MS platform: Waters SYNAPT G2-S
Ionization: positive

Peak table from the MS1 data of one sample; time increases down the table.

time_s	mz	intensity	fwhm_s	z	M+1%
628	151.087	3.9e2	84	-	-
628	292.072	3.2e2	44	-	-
628	558.095	3.1e2	107	-	-
628	313.163	3.1e2	64	-	-
628	549.191	2.4e2	56	-	-
628	287.146	2.4e2	79	-	-
628	845.695	2.0e2	28	-	-
628	195.111	1.5e2	33	-	-
633	414.269	1.2e3	20	-	-
633	524.359	1.1e3	16	2	53
633	213.146	9.0e2	167	-	-
633	182.058	6.3e2	175	-	-
633	245.137	5.1e2	72	-	-
633	157.084	3.8e2	210	-	-
633	380.899	3.5e2	83	-	-
633	352.900	3.5e2	72	-	-
633	274.171	3.5e2	20	-	-
633	550.627	3.0e2	106	-	-
633	329.230	2.1e2	64	-	-
633	187.145	2.0e2	32	-	-
633	120.081	1.9e2	31	-	-
633	244.123	1.5e2	21	-	-
636	311.253	4.8e2	32	-	-
636	289.151	3.6e2	36	-	-
636	154.098	3.0e2	41	-	-
636	631.268	2.4e2	56	-	-
636	181.095	2.1e2	83	-	-
636	342.851	1.9e2	36	-	-
636	113.072	1.8e2	72	-	-
641	152.118	6.7e2	139	-	-
641	167.119	3.8e2	39	-	-
641	151.098	3.7e2	64	-	-
641	188.119	3.3e2	100	-	-
641	192.113	2.7e2	24	-	-
641	350.263	2.6e2	60	-	-
641	621.274	2.3e2	28	-	-
641	155.118	2.1e2	44	-	-
644	553.881	7.5e2	12	-	-
644	259.115	3.6e2	131	-	-
644	445.168	3.3e2	36	-	-
644	381.107	2.9e2	24	-	-
644	355.279	2.3e2	24	-	-
644	126.111	2.3e2	52	-	-
644	327.381	2.2e2	59	-	-
644	141.102	1.8e2	36	-	-
649	638.213	1.5e3	12	-	-
649	179.064	1.1e3	167	1	18
649	598.834	5.8e2	56	-	-
649	179.118	4.7e2	80	-	-
649	114.092	4.2e2	148	-	-
649	174.081	4.2e2	123	-	-
649	377.209	2.9e2	52	-	-
649	561.367	2.8e2	20	-	-
649	317.048	2.8e2	56	-	-
649	155.155	2.4e2	100	-	-
649	333.334	1.9e2	28	-	-
649	200.121	1.8e2	41	-	-
649	172.101	1.7e2	36	-	-
652	338.342	1.5e3	12	-	-
652	231.120	4.5e2	20	-	-
652	305.158	3.8e2	52	-	-
652	153.114	3.7e2	198	-	-
652	259.153	3.4e2	167	-	-
652	241.104	2.7e2	39	-	-
652	241.176	2.5e2	92	-	-
652	305.099	2.0e2	47	-	-
652	184.112	1.7e2	36	-	-
656	245.099	1.0e3	195	-	-
656	240.003	4.5e2	67	-	-
656	396.874	3.6e2	28	-	-
656	461.141	2.9e2	44	-	-
656	468.805	2.4e2	52	-	-
656	420.886	2.2e2	24	-	-
656	587.249	2.1e2	56	-	-
656	181.134	1.8e2	28	-	-
656	175.098	1.5e2	28	-	-
660	582.401	5.4e2	21	-	-
660	255.120	4.1e2	36	-	-
660	653.286	2.5e2	95	-	-
660	536.790	2.2e2	100	-	-
660	207.150	1.8e2	32	-	-
660	145.985	1.8e2	28	-	-
664	176.120	4.1e2	31	-	-
664	190.134	3.4e2	123	-	-
664	217.145	3.1e2	41	-	-
664	194.128	2.9e2	43	-	-
664	834.737	2.7e2	36	-	-
664	362.152	2.7e2	88	-	-
664	174.091	2.5e2	28	-	-
664	181.115	2.4e2	67	-	-
664	343.172	2.4e2	39	-	-
664	740.752	2.2e2	24	-	-
664	172.096	2.1e2	47	-	-
664	399.249	2.0e2	36	-	-
664	152.107	1.8e2	52	-	-
664	808.739	1.7e2	43	-	-
669	191.129	4.2e2	28	-	-
669	666.829	3.5e2	75	-	-
669	386.842	2.9e2	95	-	-
669	126.067	2.4e2	44	-	-
